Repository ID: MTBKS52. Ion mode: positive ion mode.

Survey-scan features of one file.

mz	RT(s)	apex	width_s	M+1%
717.413	453	1.5e2	5	43
307.093	453	1.2e2	3	23
366.152	453	9.0e1	8	-
266.062	453	8.2e1	5	-
612.309	453	7.2e1	7	-
714.401	454	4.0e2	6	67
295.230	454	3.6e2	7	22
177.131	454	5.7e1	5	-
149.134	454	8.6e1	7	-
141.963	456	5.7e1	9	-
130.967	457	5.4e1	9	-
598.321	459	1.5e2	5	-
279.095	459	9.6e1	3	-
197.155	459	7.1e1	5	-
238.067	459	7.6e1	11	-
179.144	460	2.2e2	9	19
161.134	460	1.6e2	9	-
482.237	460	1.1e2	5	-
269.087	460	7.1e1	5	-
113.966	467	7.1e1	73	-
141.960	470	7.1e1	17	-
186.961	470	5.8e1	5	-
567.319	473	1.6e2	12	41
130.969	473	7.0e1	24	-
128.954	473	6.6e1	18	-
549.308	474	3.2e2	11	37
638.242	474	1.3e2	11	-
301.256	474	8.5e1	8	-
531.301	474	6.7e1	5	35
639.253	475	8.2e1	5	-
186.963	476	5.4e1	4	-
531.292	477	5.7e1	7	-
639.256	480	5.6e1	6	-
301.255	482	6.2e1	4	-
128.956	488	6.8e1	7	-
130.968	491	7.2e1	60	-
128.953	494	5.9e1	15	-
112.017	497	5.7e1	31	-
113.967	498	6.3e1	4	-
158.963	505	1.6e2	318	-
141.963	508	7.2e1	46	-
186.964	511	5.6e1	4	-
141.959	514	5.9e1	7	12
113.965	522	6.6e1	4	-
141.963	527	7.1e1	22	-
128.954	529	6.2e1	72	-
141.961	531	7.2e1	6	-
267.123	539	8.0e1	7	-
141.960	539	6.0e1	6	-
388.188	540	2.9e2	20	-
387.180	540	9.4e2	19	-
466.226	540	1.8e2	11	32
409.166	540	1.2e2	12	24
474.251	540	1.2e2	6	-
790.386	540	7.4e1	7	45
404.211	541	1.2e2	13	-
486.103	541	7.2e1	5	51
105.071	541	1.2e2	19	15
121.066	541	1.0e2	15	9
141.963	543	6.6e1	9	-
267.126	544	6.6e1	4	-
418.226	548	1.1e2	22	-
486.100	549	5.9e1	7	-
432.245	551	6.2e1	17	-
130.968	552	6.2e1	21	-
409.165	555	7.3e1	6	-
432.238	556	5.7e1	4	-
141.962	558	6.3e1	5	-
186.959	559	6.8e1	26	-
141.961	561	6.7e1	5	-
113.968	561	6.5e1	2	-
113.966	564	6.9e1	60	-
186.962	567	6.3e1	9	-
130.970	568	5.7e1	18	-
186.958	571	5.8e1	8	-
141.964	574	7.1e1	4	-
186.961	581	7.5e1	22	-
128.954	584	5.7e1	44	-
141.961	587	7.8e1	22	-
130.968	589	5.5e1	16	-
141.962	595	7.7e1	13	-
415.211	596	5.6e1	2	-
186.964	603	5.7e1	6	-
497.314	610	7.0e1	4	-
659.362	610	5.3e1	4	46
694.413	610	5.3e1	6	-
353.271	610	1.8e2	11	-
141.963	612	7.2e1	18	-
186.960	619	6.0e1	18	-
520.285	620	9.5e1	13	-
130.967	623	5.3e1	7	-
497.318	625	6.0e1	10	-
731.297	626	9.1e1	12	31
699.368	626	7.9e1	11	-
497.311	626	5.5e1	5	-
186.964	626	5.4e1	6	-
335.263	627	7.9e1	16	-
353.274	627	2.8e2	5	24
354.274	628	7.0e1	11	-
113.966	628	5.8e1	12	-
730.288	628	1.6e2	11	-
694.404	628	1.1e2	9	-
261.225	629	6.1e1	10	-
141.961	629	5.9e1	5	-
476.282	632	2.5e2	12	-
141.964	633	6.8e1	4	-
477.285	633	6.5e1	13	-
186.965	634	5.9e1	4	-
518.326	635	6.7e2	13	31
520.277	640	1.0e2	3	-
186.961	640	5.4e1	6	-
730.293	641	7.1e1	8	50
113.966	644	6.9e1	36	-
353.274	645	1.2e2	6	-
186.960	645	5.9e1	5	-
141.963	648	8.2e1	19	-
277.219	650	1.8e2	20	28
519.332	655	8.0e1	8	-
186.960	655	5.8e1	5	-
141.963	657	7.3e1	13	-
333.247	658	1.6e2	13	-
186.966	658	5.5e1	3	-
479.304	664	9.6e1	3	-
186.965	666	5.5e1	8	-
579.282	668	1.2e2	10	-
521.348	668	3.1e2	11	19
141.963	671	6.2e1	6	-
353.272	673	8.0e1	8	-
522.294	674	2.0e2	11	-
113.965	675	5.3e1	13	-
333.245	676	1.6e2	11	28
487.252	676	1.4e2	14	29
469.241	676	7.1e1	4	-
505.259	676	5.3e1	5	-
469.232	678	6.2e1	3	-
335.261	679	1.5e2	15	-
113.969	679	5.6e1	15	-
478.295	681	8.5e2	15	29
480.301	683	5.5e1	5	-
520.340	684	1.8e3	10	29
522.316	684	2.2e2	6	-
579.290	685	1.4e2	28	32
186.963	685	5.4e1	7	-
579.284	686	1.3e2	12	-
487.248	687	9.7e1	7	-
537.310	687	7.0e1	8	-
186.966	687	5.3e1	10	-
353.272	688	1.7e2	11	24
141.961	688	7.1e1	16	-
337.280	690	9.7e1	12	-
522.303	690	1.6e2	2	-
487.244	694	6.8e1	4	-
579.299	695	5.6e1	3	-
579.286	699	6.3e1	5	-
279.235	700	9.5e1	13	-
113.967	703	5.8e1	26	-
496.346	705	6.3e1	7	-
139.988	708	6.3e1	10	-
141.966	709	7.7e1	10	-
528.416	713	5.8e1	9	31
484.386	714	1.0e2	4	-
489.336	714	5.5e1	7	-
484.390	715	9.6e1	18	-
445.319	715	9.5e1	11	28
357.268	715	1.2e2	13	-
366.326	716	8.5e1	5	-
423.336	716	6.3e1	16	-
528.421	716	5.5e1	10	-
335.279	716	2.0e2	10	-
401.292	716	1.8e2	15	29
440.367	716	1.2e2	18	-
379.312	716	1.1e2	9	-
396.335	716	9.8e1	12	-
158.965	716	8.0e1	30	-
380.332	716	6.4e1	10	-
410.353	717	8.7e1	20	-
579.298	717	5.4e1	5	-
141.964	718	8.0e1	18	-
579.303	718	5.5e1	13	-
454.302	720	1.9e2	11	32
496.344	724	6.0e2	15	-
113.966	724	6.6e1	66	-
335.276	725	1.2e2	7	-
379.314	725	7.0e1	7	-
454.385	730	5.5e1	6	-
366.323	731	5.5e1	5	-
357.267	732	7.7e1	6	24
335.279	732	1.1e2	4	-
141.968	738	8.4e1	4	-
522.361	744	3.4e2	12	30
158.963	744	5.9e1	7	-
158.966	745	6.5e1	30	-
139.991	746	7.1e1	11	-
110.020	757	5.4e1	237	-
141.966	762	7.6e1	4	-
473.342	762	5.4e1	3	-
186.972	763	5.4e1	5	-
429.327	767	6.6e1	15	-
184.986	771	5.6e1	5	-
429.322	773	5.5e1	8	-
143.965	773	5.5e1	6	-
337.283	778	8.7e1	5	-
141.960	778	6.5e1	6	-
337.280	782	1.1e2	4	-
182.971	788	6.5e1	8	-
141.965	788	7.2e1	6	-
184.989	790	7.3e1	20	-
483.281	795	5.3e1	15	-
312.267	795	7.3e1	22	-
447.257	796	9.1e1	15	-
311.262	798	3.1e2	33	-
139.990	800	7.9e1	29	-
465.268	800	1.1e2	33	-
539.197	802	6.7e1	31	-
141.962	803	7.3e1	10	-
184.986	803	7.6e1	6	-
465.273	805	9.5e1	4	-
143.963	805	5.6e1	15	-
337.281	807	7.4e1	15	-
184.989	808	7.5e1	5	-
100.510	810	7.3e1	61	-
111.522	811	6.3e1	85	-
312.263	811	6.2e1	5	-
447.254	813	7.7e1	8	-
312.265	816	5.7e1	6	-
447.258	817	6.7e1	8	-
465.264	818	8.7e1	5	-
141.963	820	6.0e1	6	-
140.996	834	5.3e1	11	-
184.988	835	8.2e1	30	-
186.982	843	5.6e1	14	-
466.268	844	9.3e1	11	-
505.255	844	6.3e1	5	-
311.266	844	8.8e1	9	-
280.243	846	8.6e1	6	-
505.263	846	5.5e1	2	28
465.266	847	3.1e2	46	-
447.256	847	3.0e2	46	24
184.987	848	6.4e1	4	-
337.156	848	5.8e1	6	-
270.102	850	7.7e1	11	-
280.238	850	5.8e1	5	-
466.271	852	7.6e1	32	-
311.263	852	9.6e1	44	-
539.199	858	1.0e2	18	-
143.966	859	6.7e1	12	-
467.282	859	6.2e1	11	-
505.256	861	6.3e1	16	-
270.100	862	6.1e1	26	-
184.986	862	7.7e1	5	-
541.203	862	7.0e1	12	-
313.278	863	2.0e2	48	-
141.975	863	8.6e1	5	-
223.993	867	5.9e1	12	-
505.263	867	5.5e1	6	-
184.988	869	8.3e1	17	-
448.258	869	6.6e1	8	-
467.276	869	5.3e1	6	-
182.967	869	7.3e1	43	-
541.209	871	8.3e1	9	-
467.283	872	5.3e1	3	-
539.204	874	8.4e1	5	39
505.254	874	5.5e1	6	33
256.267	874	1.7e2	9	-
141.969	876	6.9e1	3	-
541.200	878	6.8e1	7	-
637.311	879	3.6e2	6	40
141.974	880	7.9e1	3	-
448.263	881	5.7e1	11	-
223.988	882	5.7e1	3	-
539.199	884	8.9e1	14	-
140.999	885	5.9e1	13	-
223.994	886	5.6e1	6	-
182.967	887	7.9e1	12	-
243.892	889	7.2e1	10	-
282.283	890	2.9e2	8	27
140.998	892	6.7e1	4	-
140.995	895	6.5e1	3	-
339.174	898	7.2e1	6	28
335.172	898	6.0e1	6	-
143.962	900	8.0e1	9	-
112.519	901	7.8e1	6	-
282.284	901	7.4e1	5	-
243.889	903	1.0e2	20	-
141.985	904	1.0e2	4	-
308.297	906	5.8e1	6	-
245.886	906	5.4e1	5	-
111.523	907	1.8e2	52	-
115.966	907	5.8e1	6	-
113.018	907	9.9e1	50	-
507.279	907	5.7e1	23	-
112.520	908	9.9e1	49	-
140.996	909	9.6e1	33	-
101.510	909	5.4e1	20	-
184.989	909	1.5e2	42	-
100.014	910	7.6e1	46	-
241.890	911	6.3e1	15	-
182.969	911	1.6e2	19	-
165.994	911	5.5e1	39	-
243.890	912	1.1e2	13	19
186.981	912	8.1e1	15	-
111.016	913	8.7e2	72	-
112.017	913	4.9e2	61	-
139.990	913	2.3e2	60	-
186.984	913	8.1e1	6	-
284.916	914	5.6e1	24	-
143.964	916	1.2e2	51	-
115.968	916	6.3e1	45	-
568.197	917	2.0e2	5	41
582.217	917	8.4e1	4	43
373.106	917	7.8e1	4	-
113.967	917	6.2e1	27	-
559.137	918	3.0e2	4	54
371.106	918	2.9e2	5	-
593.280	918	2.9e2	5	37
372.108	918	1.2e2	3	-
555.177	918	8.0e1	4	-
519.144	918	8.0e1	5	-
594.280	918	1.1e2	6	-
110.020	918	9.0e1	59	-
100.510	919	2.5e2	55	-
182.966	920	1.3e2	4	-
243.887	921	9.1e1	10	-
141.974	922	1.9e2	8	-
144.986	922	5.9e1	12	-
223.992	922	1.1e2	31	-
186.982	922	6.6e1	13	-
284.920	925	5.4e1	5	-
182.970	925	1.5e2	27	-
186.978	927	6.0e1	7	-
113.967	927	5.4e1	21	-
184.989	928	1.2e2	46	-
165.993	929	5.3e1	17	-
141.959	932	1.1e2	5	-
243.888	933	8.6e1	6	-
140.997	934	7.1e1	11	-
338.347	936	1.3e2	3	36
141.962	936	1.1e2	8	-
141.987	936	7.1e1	4	-
223.993	938	9.4e1	13	-
186.980	938	5.7e1	10	-
243.886	940	8.0e1	3	-
338.349	940	1.5e2	6	30
243.891	940	7.3e1	5	-
395.226	946	2.6e2	5	-
243.888	946	8.5e1	26	-
354.199	946	5.9e1	6	-
393.222	947	8.0e1	3	-
396.236	947	5.9e1	6	-
397.216	947	1.3e2	6	32
101.071	949	6.3e1	3	-
223.990	951	8.8e1	7	-
140.996	953	5.8e1	10	-
141.968	954	1.2e2	4	-
182.971	955	1.2e2	11	13
284.296	957	7.3e2	5	24
110.019	959	6.6e1	10	-
141.962	960	1.1e2	15	-
619.613	960	1.0e2	4	-
310.292	961	2.1e3	3	-
311.314	961	9.8e2	5	15
293.288	961	2.0e2	5	26
310.740	961	7.1e1	3	-
182.973	967	9.9e1	5	-
336.324	970	1.3e3	3	-
337.334	970	3.8e2	5	-
319.303	970	3.2e2	4	-
310.316	970	1.5e2	6	27
320.310	970	9.4e1	4	-
243.891	970	5.4e1	8	-
338.347	971	1.2e2	10	-
182.974	972	7.6e1	9	-
633.155	975	6.0e2	3	54
642.216	975	1.9e2	3	-
656.236	975	6.6e1	4	-
628.202	976	3.2e2	3	64
644.208	976	7.1e1	4	46
144.985	982	1.1e2	45	-
617.154	985	5.9e1	5	-
654.222	985	5.8e1	7	64
614.188	986	1.3e2	10	-
638.221	986	1.6e2	10	54
146.983	986	5.3e1	28	-
610.188	987	1.6e3	9	59
624.207	987	4.4e2	10	60
615.159	987	1.5e2	7	61
617.142	987	5.9e1	6	48
654.214	987	6.2e1	6	61
324.330	991	1.9e2	2	-
101.072	992	1.4e2	63	-
144.985	998	9.1e1	33	-
391.289	999	4.7e2	4	-
803.551	999	1.7e2	3	-
146.981	999	5.8e1	11	-
413.272	1000	7.3e2	4	31
149.027	1000	1.3e2	4	-
279.167	1000	5.2e1	3	-
393.302	1001	2.3e2	4	-
144.988	1003	8.1e1	4	-
537.174	1007	8.5e1	6	-
